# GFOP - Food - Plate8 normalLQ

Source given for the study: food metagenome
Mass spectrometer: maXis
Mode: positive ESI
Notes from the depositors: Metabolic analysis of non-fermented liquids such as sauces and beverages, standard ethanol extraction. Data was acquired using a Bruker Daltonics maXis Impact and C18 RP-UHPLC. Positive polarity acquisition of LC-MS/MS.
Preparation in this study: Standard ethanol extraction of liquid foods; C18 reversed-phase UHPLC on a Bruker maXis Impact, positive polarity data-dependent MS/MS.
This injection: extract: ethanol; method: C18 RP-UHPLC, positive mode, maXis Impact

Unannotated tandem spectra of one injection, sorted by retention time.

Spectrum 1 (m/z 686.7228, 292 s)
87.0424	16
89.0584	53
90.0617	3
111.0415	5
113.0579	8
117.0887	3
131.0681	10
133.0826	100
134.0867	5
137.0567	9
155.0670	8
175.0918	7
177.1082	41
178.1131	4
199.0914	3
221.1319	7
239.1448	6
243.1153	3
265.1595	3
283.1705	6
327.1931	6
349.1737	4
371.2216	7
393.2008	6
415.2480	4
437.2275	7
459.2690	4
481.2531	8
503.2945	3
525.2773	9
526.2805	3
547.3211	3
569.3010	9
570.3056	4
613.3303	7
657.3525	5

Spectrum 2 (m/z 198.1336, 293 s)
106.0625	11
108.0422	10
109.0501	29
122.0568	29
126.0481	7
129.0668	8
131.0695	7
133.0515	13
134.0571	33
135.0633	11
136.0719	7
137.0803	8
142.0726	9
145.0853	6
146.0568	16
146.0929	9
147.0634	10
148.0721	23
149.0797	61
150.0874	59
151.0914	6
157.0609	7
158.0689	7
158.0927	10
159.0643	20
160.0715	44
161.0795	11
162.0878	10
173.0805	8
174.0872	100
175.0936	19
176.1016	8
178.1182	47
188.1024	19
189.1083	8
190.1180	15

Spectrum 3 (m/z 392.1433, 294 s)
145.0458	21
150.0881	8
173.0769	3
174.0864	2
178.1185	100
179.1217	6
202.1181	15
218.0587	3
220.0733	2
258.1792	2
339.1989	4

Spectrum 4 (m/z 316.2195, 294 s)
172.0718	9
173.0760	3
174.0876	8
176.1025	7
178.1183	4
186.0892	5
187.0949	5
188.0510	4
188.1011	3
190.1194	6
202.0639	9
202.1156	8
204.0965	7
205.0505	4
212.1036	3
218.1483	89
219.1540	10
229.0491	8
230.0578	16
244.0745	12
245.0796	3
255.0658	13
256.0690	5
258.0517	17
259.0589	4
260.1578	19
272.0686	12
273.0747	58
274.0760	9
275.0748	3
283.0585	12
296.1229	4
301.0696	100
302.0729	15
303.0672	6
316.2220	5

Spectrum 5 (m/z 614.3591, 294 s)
87.0426	34
89.0581	51
91.0447	5
95.0475	9
109.0597	4
111.0415	15
113.0580	12
131.0686	14
133.0828	100
134.0848	7
137.0568	7
139.0721	70
140.0742	11
155.0674	7
157.0833	6
175.0927	8
177.1086	30
185.1127	12
195.1191	5
221.1358	8
239.1431	7
283.1689	5
287.1422	4
305.1563	5
327.1942	4
331.1663	4
349.1724	7
371.2179	6
393.2038	7
437.2220	11
459.2665	6
481.2498	17
525.2767	13
547.3341	4
551.2944	5
569.3010	15

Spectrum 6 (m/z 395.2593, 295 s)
150.0873	8
178.1181	100
179.1212	11
202.1176	15
203.1214	2
339.1980	3

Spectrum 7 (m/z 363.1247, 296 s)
145.0437	2
148.0716	3
186.0851	3
187.0966	3
198.0947	3
202.1016	4
246.1114	3
248.1008	3
252.0911	3
254.1092	2
273.0934	7
274.1040	37
275.1073	7
276.1178	4
282.1454	2
291.0979	2
302.0978	22
303.1000	6
305.0905	3
308.1595	3
309.1519	18
319.0941	2
320.1068	100
321.1118	25
322.1129	5
330.0918	3
331.0959	2
345.1201	3
347.1417	5
348.1023	42
349.0984	8
349.1658	2
350.1195	4
350.1941	2
351.1334	4
363.1255	13

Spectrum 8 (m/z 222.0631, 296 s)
136.0728	2
143.0706	2
144.0776	57
145.0812	6
164.1031	5
172.0714	20
173.0777	3
179.0456	100
180.0490	9
181.0425	27
207.0400	34
208.0423	3
209.0369	8
222.0629	3

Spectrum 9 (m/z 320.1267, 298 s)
159.1022	4
161.0786	5
173.0804	10
174.0885	100
175.0928	8
176.1024	17
177.0579	5
178.1191	6
188.1054	6
189.0762	35
190.0805	20
198.0853	6
200.1024	6
202.1067	5
204.0982	23
205.0524	70
206.0584	22
207.0519	5
211.1000	5
212.1038	18
218.0598	4
219.0653	11
220.0755	10
226.1210	4
230.0571	7
232.0754	20
233.0817	6
243.0726	4
244.0766	18
245.0800	6
254.1124	8
262.0865	8
263.0915	4
272.1239	4
274.0855	23
275.0885	5

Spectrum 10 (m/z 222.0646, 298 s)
91.0538	6
108.0784	6
117.0565	3
118.0607	5
122.0606	5
134.0577	7
135.0661	22
136.0734	41
137.0781	6
144.0777	31
145.0882	4
150.0897	4
161.0998	3
164.0679	4
164.1043	100
165.1056	7
172.0727	10
174.0873	5
177.0590	3
179.0466	52
180.0493	7
181.0434	12
186.0875	5
187.0962	8
207.0418	13

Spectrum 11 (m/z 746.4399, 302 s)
87.0431	14
89.0587	39
95.0479	12
111.0417	12
113.0582	14
131.0665	8
133.0831	76
134.0906	5
137.0577	7
139.0730	100
140.0748	10
155.0679	5
157.0819	5
175.0934	7
177.1087	31
185.1146	4
195.1201	5
219.1214	6
239.1451	7
287.1457	4
327.1955	5
331.1712	6
371.2167	6
375.1944	7
377.1479	6
393.2008	4
437.2269	6
459.2781	5
481.2516	6
503.2935	5
525.2787	6
569.3069	6
613.3397	4
657.3553	5
683.3705	4
746.4428	11

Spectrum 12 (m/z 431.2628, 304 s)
173.0784	5
187.1003	3
188.1070	5
201.1101	4
202.1053	5
216.0985	3
218.1517	4
241.1416	3
270.1398	5
280.1290	6
281.1248	4
296.1620	15
306.1461	4
318.1324	3
331.1403	6
334.1350	4
346.1629	6
347.1764	5
352.1484	4
363.1094	3
369.1526	3
375.1979	5
387.1008	4
387.2014	4
388.0787	3
388.1093	5
402.1239	3
402.2239	6
403.2322	5
413.2127	3
415.1307	4
417.1059	52
418.1091	16
419.1011	3
429.2372	13
431.2621	100

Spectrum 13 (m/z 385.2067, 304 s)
122.0589	6
150.0508	3
174.0870	4
188.1039	3
202.1198	100
203.1238	12
217.1425	2
218.1509	51
219.1549	9
230.1507	7
351.1656	3
352.1729	5
367.2027	3
385.2096	3

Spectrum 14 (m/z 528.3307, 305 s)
87.0443	4
89.0573	5
122.0691	5
133.0843	12
137.0583	6
139.1105	6
141.0893	3
177.1110	4
200.1017	3
202.1016	2
203.1298	4
229.1395	100
230.1412	11
243.1172	3
271.1502	2
273.1653	11
274.1754	3
317.1881	8
525.2827	8
526.2424	6
526.2845	5

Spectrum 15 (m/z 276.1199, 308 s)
145.0871	9
148.0746	4
160.1113	5
170.0949	6
173.0811	44
174.0888	34
175.0939	5
186.0531	22
186.0891	16
188.1045	17
189.1118	5
198.0893	4
199.0966	5
200.0682	5
200.1021	4
201.0766	10
202.0834	100
202.1185	4
203.0903	71
204.0614	22
204.0970	7
205.0711	7
216.0636	9
216.0978	8
217.1044	5
218.0790	30
218.1509	33
219.0826	5
219.1543	6
228.0627	5
229.0701	38
230.0768	6
233.0710	4
233.1014	6
244.0943	18
261.0958	14

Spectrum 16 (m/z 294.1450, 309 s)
79.0542	4
105.0326	18
107.0478	11
132.0787	4
144.0795	3
145.0872	51
146.0882	4
152.0674	4
154.0760	4
160.0735	96
161.0761	10
166.0848	10
169.0990	6
172.0734	9
173.0810	100
174.0854	14
188.1053	3
190.0820	5
203.0890	6
210.0876	4
214.0830	11
216.0980	6
232.1093	10
233.1167	13
238.0834	4
248.1394	5
260.1010	5
261.1108	12
262.1177	11
266.1513	9
276.1343	7
278.1142	22
279.1183	7
282.1690	8
292.1298	5
294.1451	18

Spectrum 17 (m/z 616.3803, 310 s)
87.0435	3
89.0592	17
111.0434	5
113.0596	6
131.0688	4
133.0837	22
144.0737	4
177.1123	8
199.1262	4
211.1326	3
221.1350	4
229.1402	100
230.1430	14
255.1531	3
273.1661	14
317.1934	12
331.9467	4
351.9595	3
361.2216	6
362.2223	3
377.1451	4
393.9616	6
413.9680	6
415.9679	8
437.2284	4
455.9840	7
475.9867	4
477.9807	18
525.2852	4
539.9985	30
558.0065	10
581.3411	6
613.3197	4
614.2700	7
614.3168	3
616.3867	3

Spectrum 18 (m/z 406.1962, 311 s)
282.1452	3
363.1417	5
376.1492	9
377.1537	3
378.1651	3
390.1649	6
391.1727	100
392.1761	26
393.1792	3
406.1962	92

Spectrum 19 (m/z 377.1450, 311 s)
136.0380	15
174.0883	5
188.0296	2
199.0945	2
214.1197	3
226.0836	4
227.0913	22
228.0936	4
242.1140	100
243.1169	15
275.1135	2
307.1032	2
317.1226	4
318.1281	2
320.1116	27
321.1171	4
333.1187	4
334.1254	6
335.1342	10
349.1484	15
350.1530	3
377.1440	52

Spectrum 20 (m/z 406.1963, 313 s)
174.0900	6
188.0963	5
201.1143	4
202.1185	9
216.1353	10
218.1497	6
228.1373	7
229.1031	4
242.1494	4
243.1640	4
244.1326	5
244.1663	5
254.1487	6
255.1132	5
256.1661	5
272.1609	7
282.1443	45
283.1466	10
286.1778	7
297.1654	5
298.1752	4
334.1481	4
347.1153	4
348.1541	5
350.2086	5
363.1380	5
376.1474	18
388.1734	4
390.1590	10
391.1740	100
392.1754	32
393.1817	4
403.1680	4
403.2153	6
404.2143	19
406.1957	99

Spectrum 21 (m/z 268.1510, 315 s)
134.0961	10
147.0640	2
148.0728	14
151.0965	9
153.0752	2
162.0891	62
163.0937	7
174.0891	2
179.0917	8
180.0990	2
190.0840	100
191.0867	11
194.1152	21
198.0880	3
202.1213	4
208.0955	3
223.0954	5
224.1022	3
236.1260	5
251.0943	3

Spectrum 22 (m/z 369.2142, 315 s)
134.0584	14
152.0685	31
153.0713	2
174.0891	4
176.1044	2
190.1198	3
202.1201	81
203.1239	10
218.1512	100
219.1541	12
352.1502	3

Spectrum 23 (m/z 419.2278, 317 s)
202.1079	5
304.1176	5
314.1366	4
315.1436	18
316.1502	6
318.1322	31
319.1040	14
319.1368	12
320.1413	5
330.1689	10
331.1401	18
332.1442	10
333.1546	10
335.1697	5
341.1625	3
345.1565	15
346.1623	19
347.1664	5
348.1417	57
349.1472	18
350.1554	3
357.1540	5
358.1625	3
361.1866	100
362.1902	23
363.1671	22
364.1708	7
373.1889	9
374.1882	3
386.1945	11
387.1968	5
401.2171	5
402.1200	4
404.2053	4
417.2479	31
419.2269	5

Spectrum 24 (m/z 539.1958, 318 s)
85.0285	2
89.0602	2
109.0265	2
127.0378	2
133.0854	3
145.0491	2
173.0811	3
185.1166	5
188.1030	5
216.0992	34
217.1034	7
268.0915	7
334.1353	4
335.1336	13
336.1382	5
349.1508	13
350.1488	3
362.1196	6
377.1451	100
378.1483	22
379.1528	4
419.1547	6
420.1553	3
497.1878	4
527.2186	2
536.3080	5
537.2010	2
537.2844	5
539.1951	53

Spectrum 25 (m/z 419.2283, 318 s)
187.0974	5
202.1179	8
309.1703	6
315.1476	18
316.1483	8
318.1331	27
319.1370	12
330.1680	16
331.1393	26
332.1473	10
333.1508	7
343.1422	5
345.1532	17
346.1597	19
347.1609	6
348.1389	6
349.1477	5
358.1611	7
359.1633	6
361.1865	100
362.1889	21
363.1631	7
363.2000	5
371.1669	5
373.1846	6
386.1917	13
401.1139	7
401.1606	5
401.2156	19
402.1153	8
402.1816	6
403.1908	5
417.1449	14
417.2139	12
417.2491	24
419.2251	15

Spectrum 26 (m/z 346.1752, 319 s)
159.0675	5
160.0723	6
174.0887	4
187.0960	28
188.1053	33
189.1100	6
190.1207	5
200.1063	5
201.1092	5
202.1072	4
204.1338	29
205.1379	8
228.0956	5
228.1351	14
229.1436	32
230.1117	5
230.1474	11
232.1299	8
257.0987	5
258.1107	6
274.1203	4
289.1357	4
302.1294	7
303.1212	6
316.1322	6
317.1254	28
318.1333	14
331.1523	100
332.1502	52
333.0959	5
333.1548	13
346.1757	52

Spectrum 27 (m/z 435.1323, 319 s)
123.1169	2
145.0504	3
162.0870	3
201.1066	2
202.1035	10
216.1262	5
218.1531	8
299.1112	3
300.1225	4
304.1555	3
311.1145	2
313.1237	4
327.1141	3
327.1464	3
328.1146	10
328.1516	5
329.1188	3
329.1562	2
341.1260	10
342.1366	2
348.1433	2
355.1414	4
356.1483	62
357.1499	15
358.1553	3
371.2181	2
405.1782	4
407.1017	6
420.1072	9
420.1779	2
421.1101	3
421.1664	2
422.2196	2
432.2335	2
433.2405	2
435.1315	100

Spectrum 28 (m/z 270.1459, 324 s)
198.0893	7
199.0957	4
226.0832	4
227.0915	27
228.0952	4
240.0990	7
241.1060	2
242.1140	7
254.1150	4
255.1225	100
256.1260	17
270.1457	48

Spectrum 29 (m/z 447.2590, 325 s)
128.0831	9
174.0889	2
178.1202	4
195.0875	2
202.1201	2
229.1416	3
230.1488	2
317.1951	2
345.0910	3
345.1566	100
346.1592	27
347.1378	2
347.1637	4
430.2158	3
432.1796	2
444.2116	3
445.2104	3
445.2763	6
447.2605	22

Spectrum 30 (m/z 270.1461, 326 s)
198.0889	8
199.0966	4
226.0831	3
227.0917	26
228.0956	4
240.0990	8
241.1037	2
242.1144	7
254.1145	7
255.1225	100
256.1263	17
270.1461	46

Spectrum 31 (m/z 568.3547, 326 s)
89.0592	3
109.1007	6
133.0838	6
165.1258	5
199.1303	4
202.1184	8
215.1257	4
216.1380	3
228.1311	3
229.1412	9
240.1370	3
242.1510	5
256.1296	3
268.1707	3
269.1763	3
270.1476	4
270.1823	31
271.1870	5
300.1915	4
310.1766	73
311.1796	19
312.1848	4
324.1942	10
325.2015	14
326.2006	3
328.1881	11
330.2024	3
376.1522	18
377.1525	4
383.1365	4
405.1781	4
532.3354	3
550.3340	3
565.3200	4
566.3387	42
568.3570	100

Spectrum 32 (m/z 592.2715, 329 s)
188.1044	3
202.1201	100
203.1231	15
216.1364	22
217.1426	8
375.1268	2
376.1338	2
576.2367	4
592.2693	4

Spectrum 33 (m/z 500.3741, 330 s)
109.0989	3
117.0901	3
128.0822	3
199.1315	100
200.1350	16
201.0907	2
202.1189	4
213.1454	15
214.1526	3
243.1561	3
322.1405	2
381.2018	2
382.1823	2
427.1750	2
458.0804	2
469.2118	2
483.2296	3
484.2125	2
486.2022	2
497.2347	3
498.2080	4
498.2682	3

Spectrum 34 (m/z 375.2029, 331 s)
133.0996	4
138.0892	3
173.0836	6
178.1210	6
184.1236	8
185.1246	2
188.1142	2
199.1462	7
200.1487	4
202.1208	4
211.0893	2
216.0985	8
216.1387	2
217.1566	3
218.1593	2
239.1152	23
240.1208	2
242.0783	4
244.1301	3
303.1415	3
331.1406	26
332.1455	8
345.1554	2
346.1649	7
347.1691	3
359.1713	9
360.1799	87
361.1808	19
362.1830	4
375.2041	100

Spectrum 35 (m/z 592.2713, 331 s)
188.1052	5
202.1207	100
203.1241	15
216.1366	23
217.1422	10
376.1336	2
576.2402	3
592.2683	4

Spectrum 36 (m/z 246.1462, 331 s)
145.0867	3
156.0801	3
157.0873	21
158.0912	2
160.1103	3
171.1029	6
172.1091	3
173.0825	6
174.0891	15
175.0936	2
186.1259	6
188.1057	11
189.0763	3
198.0897	13
199.0967	7
200.1047	27
201.1124	45
202.1161	6
214.1205	4
216.0998	100
217.1026	12
230.1150	2
231.1204	4

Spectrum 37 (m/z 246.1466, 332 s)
145.0878	4
156.0789	4
157.0869	26
158.0922	4
160.1104	3
171.1024	5
172.0750	2
172.1095	4
173.0814	8
173.1189	3
174.0896	16
175.0935	2
186.1261	4
187.0978	3
188.1050	11
189.0770	4
198.0893	14
199.0962	7
200.1050	37
201.1122	42
202.1168	5
214.1197	4
216.0998	100
217.1029	11
230.1148	3
231.1231	4

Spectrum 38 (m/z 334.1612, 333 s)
105.0314	8
106.0642	9
148.0750	6
149.0590	22
162.0885	25
179.1314	7
188.1054	6
190.0840	100
191.0860	12
202.1116	6
205.0538	9
220.0747	6
226.1221	9
236.1253	25
240.0977	7
261.1090	11
272.1484	9
276.1351	60
277.1384	11
289.0825	6
290.1496	12
290.2084	37
291.1597	51
292.1659	10
293.1180	6
302.1497	10
304.1257	6
305.1619	9
308.1564	7
308.2200	21
317.1045	9
317.1592	11
318.1697	26
319.1687	7
321.1714	7
332.1374	12

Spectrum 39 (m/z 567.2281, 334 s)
270.1464	24
271.1490	4
405.1772	100
406.1805	27
407.1844	4
567.2264	3

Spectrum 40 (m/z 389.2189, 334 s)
317.1269	3
329.1417	2
343.1785	3
344.1863	6
345.1578	5
346.1654	8
359.1729	4
360.1788	6
361.1855	5
372.1837	6
373.1833	2
374.1952	96
375.1971	27
376.2003	3
387.1969	2
389.2195	100
